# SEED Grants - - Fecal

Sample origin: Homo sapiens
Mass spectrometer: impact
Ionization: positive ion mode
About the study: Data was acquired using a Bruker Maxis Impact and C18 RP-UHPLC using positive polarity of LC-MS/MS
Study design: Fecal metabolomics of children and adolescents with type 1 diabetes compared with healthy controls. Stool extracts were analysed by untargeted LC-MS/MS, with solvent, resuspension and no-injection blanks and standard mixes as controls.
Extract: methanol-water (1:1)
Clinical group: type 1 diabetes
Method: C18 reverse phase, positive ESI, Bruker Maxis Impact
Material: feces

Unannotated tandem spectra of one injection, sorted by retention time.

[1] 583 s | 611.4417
-----
611.444 | 100
609.522 | 2
609.483 | 3
609.436 | 3
608.938 | 2
608.677 | 4
608.565 | 2
608.428 | 7
608.183 | 6
607.933 | 6
596.485 | 1
423.373 | 2
357.213 | 2
317.222 | 1
283.275 | 1
226.958 | 2
216.929 | 2
117.095 | 2
-----

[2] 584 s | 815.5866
-----
815.586 | 100
813.988 | 4
813.768 | 3
813.580 | 10
813.353 | 6
813.247 | 4
813.153 | 3
813.075 | 5
812.912 | 5
812.873 | 4
812.817 | 3
812.575 | 9
812.235 | 3
795.550 | 5
795.310 | 7
795.056 | 12
794.802 | 7
787.062 | 6
786.563 | 9
737.526 | 3
554.390 | 3
525.370 | 3
496.350 | 4
467.323 | 4
447.307 | 3
438.304 | 4
389.264 | 3
117.095 | 3
-----

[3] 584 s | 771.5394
-----
771.540 | 100
770.032 | 5
769.941 | 12
769.889 | 4
769.731 | 9
769.535 | 28
769.299 | 15
769.224 | 8
769.121 | 4
769.046 | 11
768.874 | 12
768.793 | 8
768.539 | 8
768.210 | 3
760.925 | 4
760.723 | 4
751.522 | 4
751.278 | 8
751.035 | 8
750.772 | 4
745.200 | 3
736.519 | 4
726.190 | 7
725.857 | 10
725.522 | 14
337.115 | 3
226.958 | 9
158.970 | 4
-----

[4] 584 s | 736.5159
-----
736.520 | 100
734.850 | 19
734.707 | 15
734.508 | 23
734.310 | 17
734.113 | 15
733.495 | 12
733.256 | 10
703.242 | 11
679.478 | 26
621.433 | 15
583.414 | 11
563.399 | 12
554.392 | 16
525.863 | 11
525.367 | 14
505.352 | 16
496.852 | 14
496.344 | 20
467.320 | 19
447.305 | 21
438.300 | 24
409.282 | 12
389.259 | 11
380.258 | 15
331.223 | 11
186.130 | 11
117.096 | 11
-----

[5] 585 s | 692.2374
-----
692.241 | 92
690.493 | 100
690.162 | 6
689.975 | 8
689.848 | 5
689.799 | 6
689.731 | 7
689.539 | 10
689.479 | 15
689.026 | 10
688.977 | 12
688.741 | 11
688.483 | 5
679.072 | 6
678.865 | 7
678.472 | 12
676.262 | 8
669.859 | 5
552.536 | 5
399.319 | 7
226.959 | 18
216.928 | 6
158.970 | 6
-----

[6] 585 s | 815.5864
-----
815.587 | 100
813.962 | 2
813.741 | 1
813.565 | 5
813.331 | 2
813.065 | 2
812.914 | 3
812.574 | 4
812.252 | 2
796.566 | 1
795.562 | 3
795.318 | 2
795.054 | 3
794.806 | 3
787.083 | 2
786.563 | 2
783.802 | 2
737.523 | 1
621.438 | 1
505.352 | 1
496.350 | 2
447.300 | 1
438.301 | 2
409.285 | 1
389.262 | 1
380.261 | 1
175.140 | 1
117.094 | 2
-----

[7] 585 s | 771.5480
-----
771.542 | 100
770.026 | 6
769.886 | 11
769.803 | 6
769.727 | 9
769.544 | 37
769.454 | 8
769.322 | 16
769.210 | 12
769.124 | 7
769.041 | 10
768.882 | 10
768.805 | 8
768.550 | 10
760.931 | 6
760.731 | 5
760.527 | 8
751.530 | 5
751.281 | 11
751.032 | 6
750.775 | 6
745.530 | 7
736.025 | 5
726.527 | 8
726.193 | 8
725.856 | 15
725.513 | 16
226.961 | 13
-----

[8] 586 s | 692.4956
-----
692.492 | 91
690.727 | 5
690.633 | 5
690.491 | 100
690.278 | 6
689.551 | 6
689.480 | 7
689.219 | 7
688.973 | 7
678.470 | 10
677.736 | 8
675.852 | 6
626.445 | 6
625.444 | 5
399.319 | 6
226.960 | 14
216.937 | 6
-----

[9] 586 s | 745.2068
-----
745.202 | 67
743.616 | 6
743.512 | 17
743.313 | 12
743.279 | 10
743.112 | 11
743.011 | 8
742.914 | 21
742.711 | 12
742.614 | 13
742.527 | 8
741.605 | 16
741.512 | 4
731.322 | 4
726.860 | 8
726.524 | 31
726.189 | 52
726.014 | 5
725.855 | 100
725.759 | 8
725.519 | 96
725.267 | 11
725.014 | 11
714.500 | 4
714.000 | 5
-----

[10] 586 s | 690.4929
-----
690.494 | 100
688.990 | 16
688.736 | 12
688.487 | 22
688.294 | 5
688.225 | 6
688.165 | 7
688.090 | 5
687.977 | 5
687.869 | 16
687.678 | 19
687.560 | 14
687.478 | 29
687.275 | 23
687.178 | 16
687.070 | 12
686.977 | 6
686.831 | 15
678.675 | 10
675.465 | 6
625.443 | 6
226.958 | 17
216.931 | 5
-----

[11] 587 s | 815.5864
-----
815.587 | 100
813.986 | 1
813.772 | 1
813.564 | 2
813.341 | 1
813.257 | 1
813.064 | 1
812.920 | 1
812.821 | 1
812.571 | 1
812.241 | 1
795.568 | 2
795.312 | 1
795.061 | 1
794.806 | 1
737.524 | 1
679.482 | 1
621.435 | 1
563.400 | 1
505.352 | 1
447.307 | 1
438.304 | 1
389.262 | 1
337.117 | 1
186.132 | 1
175.139 | 1
157.127 | 1
117.096 | 1
-----

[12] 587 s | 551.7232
-----
551.723 | 100
550.137 | 5
549.881 | 4
549.464 | 4
240.925 | 5
-----

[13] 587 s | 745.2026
-----
745.203 | 90
743.697 | 5
743.522 | 22
743.397 | 4
743.320 | 12
743.108 | 12
743.023 | 11
742.914 | 16
742.717 | 8
742.611 | 19
742.516 | 6
741.850 | 4
741.604 | 17
726.857 | 7
726.525 | 25
726.189 | 66
726.008 | 8
725.856 | 97
725.761 | 10
725.520 | 100
725.264 | 16
725.016 | 15
714.258 | 5
525.366 | 4
226.961 | 4
-----

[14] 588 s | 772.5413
-----
772.544 | 100
771.025 | 8
770.864 | 8
770.547 | 15
770.472 | 7
770.237 | 8
770.187 | 7
770.134 | 8
770.026 | 12
769.936 | 21
769.731 | 20
769.538 | 49
769.460 | 8
769.291 | 24
769.218 | 16
769.127 | 12
769.042 | 12
768.881 | 14
768.780 | 7
760.724 | 9
760.529 | 8
760.333 | 9
758.280 | 8
726.531 | 11
726.186 | 23
725.857 | 30
725.519 | 28
226.960 | 22
-----

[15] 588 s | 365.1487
-----
365.148 | 100
363.226 | 4
226.959 | 15
184.893 | 4
158.970 | 32
90.980 | 43
-----

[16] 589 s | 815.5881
-----
815.588 | 100
813.760 | 1
813.565 | 1
813.068 | 1
812.572 | 1
795.563 | 1
795.314 | 1
795.057 | 1
794.808 | 1
737.530 | 1
679.483 | 1
621.438 | 1
563.396 | 1
505.351 | 1
447.310 | 1
389.264 | 1
337.118 | 1
117.095 | 1
-----

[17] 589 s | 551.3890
-----
551.390 | 100
549.505 | 3
549.429 | 1
338.121 | 1
322.883 | 2
240.928 | 2
-----

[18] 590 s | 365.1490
-----
365.149 | 100
243.106 | 5
226.960 | 16
161.026 | 4
158.970 | 26
90.980 | 49
-----

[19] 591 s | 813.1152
-----
811.553 | 57
810.557 | 84
810.071 | 54
809.819 | 66
809.567 | 100
809.319 | 80
796.562 | 38
795.567 | 75
795.308 | 51
795.056 | 73
794.806 | 58
794.552 | 67
737.526 | 44
680.483 | 34
679.479 | 76
621.439 | 76
563.394 | 91
505.350 | 76
447.306 | 85
389.263 | 65
186.132 | 55
175.140 | 65
157.109 | 33
117.096 | 69
-----

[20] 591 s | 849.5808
-----
847.595 | 5
847.276 | 5
846.937 | 5
846.600 | 5
846.272 | 3
846.077 | 3
831.829 | 8
831.586 | 7
831.337 | 7
831.077 | 6
817.598 | 5
817.090 | 21
816.590 | 47
816.090 | 84
815.589 | 100
803.251 | 3
337.118 | 4
-----

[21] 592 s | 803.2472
-----
803.247 | 100
801.568 | 12
801.063 | 14
800.903 | 3
800.564 | 18
800.233 | 2
799.553 | 2
795.560 | 2
787.554 | 2
787.138 | 2
784.552 | 2
784.299 | 3
784.048 | 6
783.801 | 5
783.546 | 4
737.527 | 3
732.674 | 4
679.482 | 2
621.436 | 2
563.394 | 2
505.347 | 3
496.341 | 3
467.324 | 2
447.304 | 3
438.305 | 2
389.264 | 3
175.139 | 2
117.096 | 3
-----

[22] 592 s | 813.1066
-----
811.568 | 45
810.555 | 88
810.316 | 28
810.067 | 63
809.814 | 76
809.677 | 33
809.568 | 100
809.318 | 83
796.566 | 30
795.568 | 71
795.308 | 40
795.061 | 65
794.806 | 71
794.554 | 67
737.529 | 47
680.483 | 36
679.478 | 68
621.437 | 59
563.396 | 76
505.348 | 70
496.347 | 28
447.307 | 68
389.267 | 62
215.152 | 43
186.131 | 50
175.141 | 60
117.094 | 61
-----

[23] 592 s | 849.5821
-----
847.940 | 4
847.589 | 7
847.269 | 7
846.930 | 5
846.592 | 8
846.339 | 5
846.269 | 5
846.095 | 5
832.087 | 4
831.833 | 5
831.584 | 13
831.331 | 10
831.080 | 6
817.589 | 8
817.091 | 23
816.588 | 55
816.087 | 99
815.586 | 100
814.571 | 3
803.246 | 6
802.915 | 5
337.114 | 5
-----

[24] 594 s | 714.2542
-----
714.254 | 100
712.555 | 4
712.495 | 6
712.243 | 3
712.171 | 4
711.987 | 6
711.851 | 5
711.497 | 12
711.303 | 4
711.145 | 4
711.092 | 4
711.008 | 5
710.751 | 6
679.486 | 4
583.405 | 4
563.389 | 4
554.387 | 4
525.369 | 5
496.351 | 6
467.328 | 6
447.304 | 5
438.807 | 5
438.302 | 4
409.284 | 7
311.306 | 7
283.273 | 6
262.266 | 4
117.092 | 5
-----

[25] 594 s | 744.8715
-----
744.869 | 100
743.315 | 8
743.277 | 7
743.199 | 3
743.117 | 13
743.018 | 4
742.909 | 14
742.720 | 4
742.611 | 8
742.521 | 5
741.608 | 16
741.501 | 5
734.505 | 3
734.307 | 4
734.102 | 5
726.859 | 4
726.522 | 12
726.192 | 18
726.015 | 4
725.855 | 33
725.763 | 7
725.517 | 36
725.265 | 12
725.017 | 8
467.323 | 3
117.097 | 3
-----

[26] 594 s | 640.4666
-----
640.465 | 100
638.775 | 3
638.562 | 3
638.478 | 7
638.426 | 2
638.377 | 2
637.961 | 4
637.701 | 4
637.623 | 3
637.525 | 7
637.452 | 18
637.347 | 2
637.205 | 6
636.942 | 4
612.431 | 2
576.514 | 3
390.866 | 5
337.113 | 4
325.212 | 3
240.926 | 2
226.958 | 5
211.102 | 4
158.971 | 2
-----

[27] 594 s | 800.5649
-----
800.564 | 100
799.053 | 8
798.919 | 5
798.815 | 10
798.633 | 5
798.559 | 22
798.309 | 14
798.230 | 8
798.053 | 13
797.904 | 7
797.564 | 13
796.571 | 5
787.324 | 4
784.548 | 7
784.303 | 16
784.049 | 14
783.799 | 20
783.553 | 12
737.530 | 5
732.667 | 5
554.888 | 4
525.367 | 6
505.353 | 5
496.344 | 10
447.306 | 4
438.300 | 6
389.265 | 6
117.096 | 6
-----

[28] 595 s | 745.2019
-----
745.205 | 100
743.617 | 3
743.523 | 9
743.314 | 7
743.200 | 2
743.114 | 12
743.022 | 3
742.917 | 8
742.854 | 3
742.699 | 3
742.613 | 7
742.522 | 3
741.610 | 8
741.512 | 3
737.521 | 2
734.305 | 5
734.106 | 2
726.862 | 3
726.526 | 6
726.191 | 16
725.855 | 25
725.765 | 7
725.521 | 32
725.264 | 7
725.010 | 6
463.372 | 3
438.301 | 3
-----

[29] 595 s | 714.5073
-----
714.505 | 100
712.827 | 6
712.564 | 5
712.499 | 8
712.189 | 4
711.983 | 4
711.555 | 6
711.500 | 7
711.288 | 6
711.234 | 4
711.090 | 4
710.997 | 5
705.285 | 3
703.246 | 4
703.001 | 5
679.477 | 4
554.894 | 4
525.369 | 6
505.354 | 4
467.829 | 4
467.328 | 6
447.317 | 4
438.305 | 6
429.300 | 3
409.274 | 5
311.306 | 7
283.275 | 8
117.096 | 5
-----

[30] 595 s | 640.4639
-----
640.466 | 100
638.618 | 2
638.539 | 2
638.458 | 7
638.385 | 2
637.949 | 3
637.886 | 2
637.701 | 3
637.546 | 2
637.455 | 11
637.199 | 3
636.960 | 2
631.892 | 1
619.484 | 2
607.397 | 2
603.453 | 2
365.154 | 2
337.115 | 3
325.214 | 2
322.870 | 2
226.962 | 2
158.972 | 3
-----
